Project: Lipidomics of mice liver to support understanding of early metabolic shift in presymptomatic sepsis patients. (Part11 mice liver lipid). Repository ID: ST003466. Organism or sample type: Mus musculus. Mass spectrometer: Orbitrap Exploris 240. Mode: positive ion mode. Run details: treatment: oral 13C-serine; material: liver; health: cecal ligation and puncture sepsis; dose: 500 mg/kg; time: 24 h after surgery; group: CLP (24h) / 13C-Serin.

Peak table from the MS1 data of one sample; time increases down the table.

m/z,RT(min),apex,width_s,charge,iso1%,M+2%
221.170,0.54,9.3e5,3,-,-,-
241.215,0.54,7.4e5,3,-,-,-
521.334,0.54,5.3e5,2,-,-,-
291.163,0.54,5.1e5,3,2,37,-
441.332,0.54,4.9e5,2,1,32,-
276.158,0.54,4.3e5,3,2,26,-
265.196,0.54,2.1e5,3,-,-,-
256.850,0.55,5.7e5,3,-,-,-
362.759,0.55,4.1e5,3,2,53,-
235.185,0.55,3.3e5,3,-,-,-
469.364,0.55,2.4e5,3,-,-,-
406.786,0.55,1.2e5,3,-,-,-
315.204,0.55,1.2e5,3,-,-,-
302.196,0.56,9.7e5,3,-,-,-
346.222,0.56,7.6e5,3,-,-,-
768.537,0.56,6.2e5,3,-,-,-
265.112,0.56,4.8e5,3,-,-,-
246.206,0.56,3.8e5,3,-,-,-
585.375,0.56,3.4e5,3,-,-,-
520.333,0.56,2.9e5,3,-,-,-
476.306,0.56,2.7e5,4,-,-,-
239.248,0.56,2.7e5,3,-,-,-
218.139,0.56,2.0e5,3,-,-,-
564.359,0.56,1.9e5,3,-,-,-
608.385,0.56,1.8e5,3,-,-,-
652.411,0.56,1.3e5,3,-,-,-
239.149,0.58,8.5e5,4,-,-,-
283.175,0.58,6.6e5,3,-,-,-
388.254,0.58,5.7e5,3,-,-,-
360.238,0.58,4.4e5,3,-,-,-
344.228,0.58,3.9e5,3,-,-,-
432.280,0.58,3.6e5,3,1,32,-
304.896,0.58,3.0e5,5,-,-,-
320.870,0.58,2.3e5,3,-,-,-
526.361,0.59,1.2e6,4,2,71,-
254.094,0.59,5.7e5,5,-,-,-
244.227,0.59,5.3e5,6,-,-,-
287.121,0.59,3.4e5,3,-,-,-
643.416,0.59,1.9e5,3,-,-,-
321.127,0.60,9.7e5,3,-,-,-
416.228,0.60,8.8e5,5,-,-,-
248.222,0.60,8.2e5,3,-,-,-
347.204,0.60,6.7e5,3,-,-,-
351.243,0.60,5.8e5,2,3,80,-
414.337,0.61,1.3e6,3,-,-,-
325.222,0.61,9.1e5,3,-,-,-
383.264,0.61,5.5e5,3,-,-,-
227.449,0.61,4.3e5,7,-,-,-
528.412,0.61,2.6e5,7,-,-,-
358.259,0.62,9.6e5,3,-,-,-
240.113,0.62,7.4e5,3,-,-,-
432.384,0.62,5.6e5,3,-,-,-
743.433,0.62,3.0e5,5,-,-,-
446.399,0.63,1.2e6,3,1,26,-
217.107,0.63,1.1e6,3,-,-,-
398.770,0.63,9.6e5,3,-,-,-
251.185,0.63,3.9e5,3,-,-,-
374.218,0.63,3.2e5,5,-,-,-
309.227,0.64,7.5e5,3,-,-,-
367.269,0.65,1.2e6,3,1,22,-
292.264,0.65,1.1e6,3,1,23,-
219.174,0.65,1.0e6,4,-,-,-
221.074,0.65,8.0e5,3,-,-,-
375.210,0.65,5.4e5,3,-,-,-
613.370,0.65,2.0e5,3,-,-,-
482.405,0.65,1.9e5,5,-,-,-
641.437,0.65,1.8e5,3,-,-,-
570.457,0.65,1.4e5,5,-,-,-
331.040,0.66,1.0e6,3,-,-,-
384.296,0.66,9.9e5,3,1,21,-
389.254,0.66,5.7e5,5,-,-,-
474.249,0.66,2.8e5,3,-,-,-
445.636,0.66,2.0e5,5,-,-,-
584.882,0.66,1.9e5,3,-,-,-
338.142,0.67,1.2e6,3,-,-,-
442.337,0.67,9.5e5,3,1,20,-
315.066,0.67,7.0e5,3,-,-,-
310.111,0.67,4.2e5,2,-,-,-
366.173,0.67,2.8e5,3,-,-,-
352.158,0.67,2.4e5,2,-,-,-
425.311,0.67,2.3e5,3,-,-,-
414.285,0.67,2.1e5,3,-,-,-
252.079,0.67,1.5e5,3,-,-,-
348.202,0.68,6.1e5,3,-,-,-
571.284,0.68,1.8e5,3,-,-,-
357.215,0.69,1.1e6,4,2,37,-
304.176,0.69,6.5e5,3,-,-,-
228.196,0.69,4.0e5,3,-,-,-
332.207,0.69,2.6e5,3,-,-,-
445.971,0.69,2.5e5,5,-,-,-
377.192,0.69,2.5e5,3,-,-,-
399.252,0.69,2.4e5,3,-,-,-
250.178,0.69,2.0e5,3,-,-,-
258.098,0.69,1.3e5,3,-,-,-
304.300,0.69,1.3e5,5,-,-,-
668.453,0.71,2.4e5,5,-,-,-
558.421,0.71,1.6e5,3,-,-,-
308.028,0.72,9.0e5,3,-,-,-
477.380,0.73,1.1e6,4,-,-,-
227.448,0.73,5.6e5,5,-,-,-
476.266,0.73,4.8e5,5,-,-,-
851.396,0.74,1.2e6,2,-,-,-
652.304,0.74,1.2e6,3,-,-,-
219.095,0.74,9.1e5,3,-,-,-
227.451,0.74,9.0e5,5,-,-,-
441.208,0.74,7.8e5,4,-,-,-
500.302,0.74,7.8e5,3,-,-,-
502.280,0.74,7.0e5,4,-,-,-
513.301,0.74,5.7e5,4,-,-,-
724.966,0.75,1.1e6,6,-,-,-
483.249,0.75,8.1e5,3,-,-,-
297.133,0.75,7.5e5,3,-,-,-
996.601,0.76,9.8e5,3,-,-,-
483.647,0.76,5.3e5,7,-,-,-
282.905,0.76,5.1e5,86,-,-,-
219.712,0.76,4.8e5,7,-,-,-
214.918,0.76,3.9e5,90,-,-,-
530.311,0.78,3.5e5,3,-,-,-
429.227,0.80,2.3e5,3,-,-,-
804.490,0.80,1.8e5,18,-,-,-
455.786,0.81,3.4e5,3,1,17,-
910.563,0.81,2.9e5,3,1,57,-
681.948,0.81,1.4e5,4,1,33,-
456.332,0.81,1.4e5,3,-,-,-
289.180,0.81,1.2e5,3,-,-,-
288.290,0.82,1.5e5,6,-,-,-
273.185,0.84,6.4e5,5,1,20,-
472.306,0.84,3.3e5,3,1,26,-
221.154,0.84,2.4e5,3,-,-,-
399.217,0.84,1.9e5,4,1,27,-
253.180,0.85,2.9e5,3,-,-,-
414.373,0.86,2.4e5,3,-,-,-
263.128,0.86,1.7e5,3,-,-,-
533.285,0.86,1.6e5,5,1,32,-
755.469,0.86,1.4e5,3,1,40,-
307.033,0.86,1.2e5,3,-,-,-
470.290,0.87,1.1e6,3,1,31,-
640.393,0.87,8.7e5,4,2,68,-
397.201,0.87,4.0e5,3,1,30,-
414.228,0.87,3.3e5,3,1,30,-
427.265,0.87,2.3e5,3,3,67,-
339.153,0.87,2.0e5,5,-,-,-
224.062,0.87,1.8e5,3,-,-,-
442.259,0.87,1.5e5,4,-,-,-
1279.779,0.87,1.5e5,3,1,64,-
792.567,0.87,1.2e5,5,1,46,-
506.267,0.88,1.2e6,3,1,28,29
433.178,0.88,9.9e5,3,1,26,33
297.082,0.88,5.3e5,3,-,-,-
337.075,0.88,5.2e5,3,1,24,12
567.364,0.88,4.7e5,3,1,31,-
299.062,0.88,3.5e5,3,1,24,-
478.236,0.88,3.0e5,3,1,25,28
225.043,0.88,2.6e5,3,-,-,-
566.325,0.88,2.4e5,3,1,28,-
450.204,0.88,2.3e5,3,1,31,30
353.049,0.88,2.2e5,3,-,-,-
748.542,0.88,1.9e5,4,1,37,-
530.348,0.88,1.7e5,4,1,34,-
225.061,0.88,1.6e5,5,-,-,-
516.332,0.88,1.5e5,3,-,-,-
331.217,0.88,1.5e5,3,-,-,-
412.321,0.88,1.4e5,2,-,-,-
266.150,0.89,6.8e5,3,-,-,-
210.087,0.89,5.9e5,3,-,-,-
542.324,0.89,5.2e5,3,1,33,-
704.515,0.89,2.4e5,5,1,42,-
430.259,0.89,1.2e5,4,-,-,-
660.489,0.90,3.0e5,5,1,36,-
616.463,0.91,3.9e5,5,1,34,6
440.337,0.91,2.1e5,3,1,25,-
866.557,0.91,1.2e5,6,2,109,-
572.437,0.92,4.0e5,5,1,33,-
428.389,0.92,2.5e5,4,1,35,-
350.173,0.92,2.3e5,3,-,-,-
578.040,0.92,2.1e5,6,3,83,-
381.254,0.92,1.2e5,3,-,-,-
528.411,0.94,4.6e5,7,1,26,-
518.324,0.95,4.5e5,4,1,29,-
597.375,0.95,2.3e5,5,2,69,-
247.169,0.95,1.8e5,3,-,-,-
334.178,0.95,1.6e5,3,1,19,-
484.384,0.96,4.4e5,8,1,25,-
806.584,0.97,1.2e5,4,-,-,-
440.358,0.98,4.8e5,5,1,27,-
503.114,0.98,2.9e5,4,1,34,-
762.557,0.98,2.5e5,4,1,56,-
520.332,0.98,1.3e5,7,-,-,-
590.322,0.99,1.1e6,3,1,38,17
652.293,0.99,6.2e5,3,1,38,-
718.531,0.99,3.6e5,4,1,31,-
396.332,0.99,3.5e5,9,1,24,-
369.206,0.99,2.6e5,3,-,-,-
606.295,0.99,1.9e5,3,-,-,-
468.308,0.99,1.7e5,3,-,-,-
311.222,0.99,1.5e5,7,-,-,-
704.255,0.99,1.4e5,3,-,-,-
720.280,0.99,1.4e5,3,-,-,-
470.327,0.99,1.3e5,3,-,-,-
850.543,1.00,7.2e5,5,1,55,16
